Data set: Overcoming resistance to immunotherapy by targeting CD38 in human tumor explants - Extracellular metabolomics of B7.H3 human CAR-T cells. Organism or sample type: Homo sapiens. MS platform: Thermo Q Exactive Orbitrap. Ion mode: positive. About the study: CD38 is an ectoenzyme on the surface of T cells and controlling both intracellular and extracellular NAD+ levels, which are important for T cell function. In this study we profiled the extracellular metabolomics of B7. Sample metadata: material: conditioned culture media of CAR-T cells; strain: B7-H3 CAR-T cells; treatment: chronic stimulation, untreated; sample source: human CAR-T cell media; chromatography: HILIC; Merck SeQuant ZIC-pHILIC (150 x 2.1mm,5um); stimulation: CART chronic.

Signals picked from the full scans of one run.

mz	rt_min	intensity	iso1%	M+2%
102.055	8.81	1.6e7	-	-
74.060	8.81	9.2e6	-	-
104.107	8.83	9.1e8	6	-
86.060	8.83	1.0e7	-	-
709.073	8.83	7.2e6	11	-
444.057	8.83	4.5e6	-	-
133.069	8.85	3.3e7	-	-
713.067	8.85	2.0e7	10	84
711.070	8.85	1.7e7	8	-
717.062	8.85	8.5e6	-	-
338.050	8.85	5.3e6	-	-
499.058	8.85	5.0e6	-	-
120.066	8.87	1.8e8	5	17
102.055	8.87	2.7e7	-	-
130.050	8.87	1.7e7	-	-
125.076	8.87	8.7e6	-	-
132.061	8.87	5.2e6	-	-
340.047	8.87	4.4e6	-	-
156.077	8.88	9.1e8	7	-
110.071	8.88	1.5e8	6	-
165.088	8.88	8.0e7	-	-
118.079	8.88	1.5e7	-	-
157.074	8.88	1.0e7	7	-
111.055	8.88	7.6e6	-	-
265.112	8.90	7.4e7	14	1
129.066	8.90	3.3e7	-	-
114.055	8.90	1.8e7	-	-
144.048	8.90	1.3e7	-	-
114.066	8.90	1.3e7	5	-
140.082	8.90	4.9e6	-	-
132.076	8.92	1.1e9	4	-
258.110	8.92	5.2e8	8	1
133.080	8.92	4.9e7	10	-
133.074	8.92	1.0e7	-	-
156.070	8.92	7.0e6	-	-
139.098	8.92	6.8e6	-	-
132.066	8.94	1.2e9	5	1
90.055	8.94	6.6e7	-	-
86.060	8.94	4.5e7	5	-
441.163	8.94	2.0e7	18	-
178.059	8.94	1.2e7	8	-
446.160	8.94	6.9e6	19	-
158.081	8.94	4.2e6	-	-
146.081	8.96	1.5e7	-	-
144.066	8.96	8.2e6	-	-
114.066	8.98	1.5e7	-	-
132.082	9.00	4.8e6	-	-
90.055	9.02	1.1e8	3	1
129.066	9.02	8.5e7	6	-
196.097	9.02	5.0e6	-	-
164.092	9.04	7.3e6	10	13
217.130	9.06	1.4e7	9	-
83.060	9.06	5.1e6	-	-
94.062	9.06	4.5e6	-	-
309.129	9.08	5.1e7	11	2
229.130	9.08	3.0e7	9	1
291.119	9.08	6.2e6	13	-
176.092	9.09	3.7e7	8	-
198.097	9.09	8.9e6	-	-
313.052	9.09	4.4e6	10	-
297.057	9.13	4.7e7	9	8
391.102	9.13	3.7e7	14	3
203.053	9.13	1.8e7	7	-
390.106	9.13	9.9e6	-	-
407.076	9.13	5.9e6	-	-
307.026	9.13	5.4e6	-	-
386.147	9.15	1.9e7	15	-
84.044	9.15	7.7e6	-	-
385.150	9.15	4.6e6	-	-
84.044	9.21	4.2e7	-	-
146.093	9.21	3.9e7	5	-
101.071	9.21	1.0e7	-	-
229.118	9.23	4.9e7	10	1
169.059	9.23	3.3e7	7	-
249.108	9.23	5.8e6	-	-
147.077	9.25	1.2e9	-	-
130.050	9.25	1.1e9	-	-
177.124	9.27	4.7e6	-	-
171.077	9.29	2.7e7	-	-
151.048	9.29	5.2e6	-	-
130.050	9.30	1.2e9	5	1
148.080	9.30	8.2e7	13	1
84.045	9.30	7.2e7	5	-
101.071	9.30	2.0e7	5	-
147.083	9.30	9.7e6	-	-
147.081	9.30	7.0e6	-	-
148.074	9.32	1.1e7	4	-
128.071	9.32	5.9e6	-	-
147.084	9.32	4.5e6	-	-
147.071	9.34	9.6e6	-	-
131.047	9.34	4.2e6	-	-
147.072	9.36	1.0e7	-	-
130.046	9.36	8.3e6	-	-
147.069	9.36	4.7e6	-	-
87.055	9.40	1.4e7	-	-
134.064	9.42	7.6e6	-	-
128.071	9.42	7.2e6	8	-
126.022	9.42	6.8e6	-	-
118.086	9.42	4.3e6	-	-
87.055	9.46	1.6e7	3	-
268.103	9.46	5.2e6	9	-
250.092	9.46	4.4e6	12	-
133.061	9.48	2.0e8	-	-
116.034	9.48	1.2e7	4	-
423.111	9.50	7.8e6	15	5
90.055	9.50	7.8e6	3	-
231.098	9.50	4.2e6	11	-
155.043	9.51	9.8e6	5	-
110.071	9.51	6.5e6	-	-
104.071	9.57	1.1e7	5	-
227.114	9.61	4.6e7	10	-
203.114	9.63	4.3e7	8	-
106.050	9.67	4.5e7	-	-
132.102	9.67	1.8e7	7	-
180.087	9.67	1.1e7	7	-
118.086	9.67	6.9e6	-	-
132.077	9.67	6.5e6	-	-
114.092	9.67	4.8e6	-	-
162.076	9.69	7.7e7	7	1
144.066	9.69	1.5e7	6	-
110.071	9.69	1.2e7	-	-
156.077	9.73	8.6e7	7	-
165.088	9.73	7.4e6	-	-
118.061	9.75	1.4e7	3	-
110.071	9.75	1.2e7	8	-
212.095	9.76	5.2e7	8	4
132.102	9.76	1.6e7	-	-
76.039	9.76	1.3e7	3	-
247.140	9.76	1.3e7	10	-
175.072	9.76	7.0e6	7	-
125.071	9.76	6.8e6	-	-
88.039	9.76	5.8e6	-	-
116.071	9.76	4.1e6	7	-
242.077	9.80	6.3e7	10	1
291.119	9.80	5.2e6	13	-
84.045	9.84	2.7e7	4	-
164.074	9.84	5.5e6	-	-
116.071	9.86	4.7e6	-	-
148.061	9.88	5.7e8	6	1
130.050	9.88	1.9e8	5	1
184.074	9.88	1.6e8	5	1
102.055	9.88	2.4e7	5	-
154.074	9.88	1.5e7	-	-
262.051	9.88	6.9e6	6	3
171.077	9.88	6.0e6	9	-
409.193	9.88	4.4e6	19	-
176.103	9.90	8.8e7	6	1
159.077	9.90	7.1e7	7	1
104.107	9.90	1.1e7	-	-
198.085	9.90	7.7e6	7	-
113.071	9.90	5.3e6	-	-
116.071	9.92	4.9e6	-	-
131.053	9.98	9.0e6	-	-
134.045	10.05	5.6e7	5	1
88.039	10.05	8.5e6	3	-
220.082	10.05	8.4e6	8	-
199.044	10.05	5.9e6	5	-
277.151	10.15	2.1e7	11	2
118.086	10.17	6.0e6	-	-
310.113	10.24	7.7e6	14	-
166.071	10.28	2.7e8	6	1
120.066	10.28	8.8e6	5	-
276.119	10.30	2.5e7	11	-
291.640	10.36	5.7e6	-	-
176.067	10.40	4.4e6	5	-
118.086	10.46	6.1e6	-	-
171.113	10.46	4.0e6	-	-
155.082	10.55	5.4e6	8	-
263.013	10.57	1.7e7	6	9
241.031	10.59	3.2e8	6	9
337.172	10.61	1.0e7	14	3
249.045	10.61	6.8e6	-	-
184.108	10.61	4.1e6	11	-
230.066	10.65	1.0e7	10	-
260.077	10.69	4.4e6	12	-
416.861	10.76	6.4e6	5	3
247.140	10.80	2.0e7	9	1
128.034	10.80	1.8e7	5	-
172.024	10.82	4.5e6	6	-
118.086	10.88	5.6e6	-	-
212.095	10.98	3.0e7	7	5
319.161	11.09	1.5e7	14	2
335.157	11.09	5.4e6	-	-
337.172	11.11	7.4e8	13	2
441.146	11.11	9.6e6	15	-
128.071	11.17	5.4e6	-	-
132.102	11.19	9.2e6	6	-
175.144	11.21	2.5e7	9	-
147.077	11.21	1.0e7	-	-
118.086	11.26	5.4e6	-	-
309.129	11.28	5.7e6	-	-
128.071	11.28	4.9e6	-	-
203.151	11.32	1.0e8	9	-
233.125	11.34	2.4e7	9	1
130.098	11.34	6.2e6	6	-
156.077	11.46	5.5e6	-	-
430.100	11.48	4.9e6	12	8
277.103	11.53	7.8e6	11	1
370.074	11.55	6.1e6	13	9
177.087	11.57	9.4e6	6	1
442.148	11.61	6.2e6	20	3
304.162	11.65	1.3e7	12	1
205.155	11.71	6.0e6	10	-
309.166	11.77	2.2e7	-	-
123.041	12.00	4.5e6	5	14
189.160	12.14	1.3e7	10	-
133.097	12.49	7.7e7	0	1
117.074	12.49	5.1e6	2	-
134.101	12.49	4.3e6	3	-
116.071	12.51	8.5e7	0	-
115.087	12.51	2.5e7	5	-
101.071	12.53	9.5e6	-	-
101.071	12.65	1.8e7	-	-
101.071	12.80	2.1e7	5	-
161.129	12.82	2.6e7	8	1
132.102	12.88	6.1e6	-	-
132.102	13.06	6.8e6	-	-
247.140	13.12	5.6e6	9	-
132.102	13.20	7.0e6	6	-
177.087	13.30	2.2e7	6	1
186.222	13.30	4.8e6	-	-
177.087	13.35	1.8e7	-	-
262.140	13.37	1.2e7	10	-
148.116	13.37	1.2e7	-	-
156.077	13.37	5.3e6	6	-
118.086	13.37	4.3e6	-	-
212.095	13.47	2.1e7	-	-
358.201	13.49	5.0e6	16	3
147.113	13.51	3.2e8	7	-
131.090	13.51	1.1e7	3	-
84.081	13.51	1.1e7	-	-
130.086	13.55	1.8e8	0	-
129.102	13.55	9.1e6	7	-
155.127	13.57	1.4e7	-	-
137.104	13.57	6.9e6	-	-
118.086	13.66	4.1e6	7	-
132.102	13.70	4.9e6	-	-
128.071	13.70	4.8e6	-	-
197.101	13.95	6.7e6	-	-
175.129	13.95	4.6e6	-	-
175.111	13.97	1.2e7	-	-
175.119	14.03	1.8e9	7	-
158.093	14.03	1.8e7	-	-
147.113	14.03	1.1e7	-	-
70.065	14.03	4.0e6	-	-
349.231	14.05	3.7e7	11	2
176.116	14.05	2.5e7	7	-
116.071	14.05	1.3e7	-	-
219.109	14.05	9.5e6	-	-
523.343	14.05	5.8e6	26	-
130.098	14.07	1.9e7	-	-
175.119	14.13	1.6e9	-	-
185.127	14.13	1.6e7	-	-
127.098	14.13	9.4e6	-	-
177.123	14.13	6.1e6	-	-
371.213	14.20	5.5e6	-	-
386.207	14.22	4.8e6	17	-
118.087	14.34	5.0e6	-	-
175.113	14.34	4.3e6	-	-
128.071	14.44	4.0e6	-	-
189.135	14.47	2.8e7	8	1
118.086	15.26	6.0e6	-	-
132.102	15.73	7.9e6	-	-
132.102	16.03	8.0e6	-	-
291.640	17.00	4.6e6	27	-
165.087	17.35	4.1e7	6	-
186.222	17.35	6.3e6	-	-
341.886	17.60	4.6e6	-	-
402.883	17.62	2.8e7	-	-
570.848	17.62	1.5e7	-	-
654.830	17.62	1.2e7	-	-
548.866	17.62	8.3e6	-	-
716.830	17.62	8.2e6	11	-
738.812	17.62	7.2e6	-	-
782.776	17.62	5.7e6	13	9
884.795	17.62	5.0e6	-	-
380.875	17.64	8.9e7	-	-
508.847	17.64	1.6e7	-	-
128.958	17.64	6.9e6	-	-
800.812	17.64	6.1e6	-	-
486.865	17.66	1.5e7	-	-
252.928	17.66	1.4e7	3	-
420.867	17.66	6.7e6	-	-
128.954	17.68	7.2e8	-	-
168.946	17.68	8.0e7	2	-
424.865	17.68	2.8e7	5	3
296.918	17.68	1.1e7	-	-
632.848	17.68	9.0e6	-	-
380.900	17.68	6.7e6	6	-
552.812	17.70	3.2e7	7	3
592.829	17.70	1.3e7	7	5
314.903	17.70	1.3e7	-	-
698.793	17.70	1.0e7	-	-
906.777	17.70	5.7e6	-	-
486.839	17.72	3.5e7	5	-
676.811	17.72	1.1e7	-	-
130.958	17.72	4.6e6	-	-
592.803	17.73	1.1e7	9	-
129.957	17.73	8.4e6	-	-
354.895	17.73	4.4e6	-	-
234.918	17.75	2.3e8	2	1
274.910	17.75	2.2e8	3	1
340.882	17.75	1.4e8	-	-
446.847	17.75	6.2e7	-	-
208.939	17.75	1.8e7	-	-
530.830	17.75	1.3e7	8	5
614.811	17.75	1.1e7	8	-
636.793	17.75	1.1e7	-	-
464.883	17.75	1.0e7	7	4
658.775	17.75	1.0e7	10	5
822.795	17.75	7.5e6	-	-
720.776	17.75	6.3e6	-	-
804.759	17.75	5.1e6	-	-
764.739	17.75	4.3e6	10	-
358.893	17.81	1.2e7	5	-
128.959	17.81	5.5e6	-	-
760.794	17.81	4.6e6	-	-
318.900	17.83	3.0e7	-	-
526.884	17.83	7.1e6	-	-
128.959	17.83	5.4e6	-	-
212.936	17.83	4.3e6	-	-
128.949	17.91	4.4e6	-	-
128.954	17.96	5.4e8	-	-
356.856	18.04	2.0e7	4	7
396.849	18.04	1.3e7	5	6
462.821	18.04	8.1e6	6	7
502.813	18.04	4.2e6	-	-
250.892	18.06	4.3e7	3	7
290.884	18.06	3.5e7	2	7
418.857	18.06	4.3e6	6	9
144.928	18.08	1.3e8	-	-
184.920	18.08	1.7e7	1	9
146.926	18.08	9.9e6	1	-
412.823	18.08	5.4e6	-	-
334.874	18.08	5.4e6	4	7
160.902	18.10	4.0e7	-	-
162.900	18.10	5.6e6	-	-
266.866	18.14	2.0e7	3	15
306.858	18.14	1.4e7	2	14
78.956	18.14	9.6e6	-	-
372.830	18.14	8.4e6	3	14
200.894	18.15	8.0e6	2	14
322.832	18.15	5.3e6	3	21
160.902	18.17	5.5e7	1	14
282.840	18.21	7.4e6	3	22
176.876	18.25	1.1e7	-	-
94.930	18.25	6.5e6	-	-
128.954	18.68	2.2e7	1	1
186.222	18.68	8.5e6	13	-
234.918	18.68	4.8e6	-	-
274.911	18.68	4.3e6	-	-
343.145	19.20	2.2e7	29	-
175.119	19.34	7.5e6	-	-
118.086	19.50	6.2e6	5	-
291.640	19.88	4.3e6	25	-
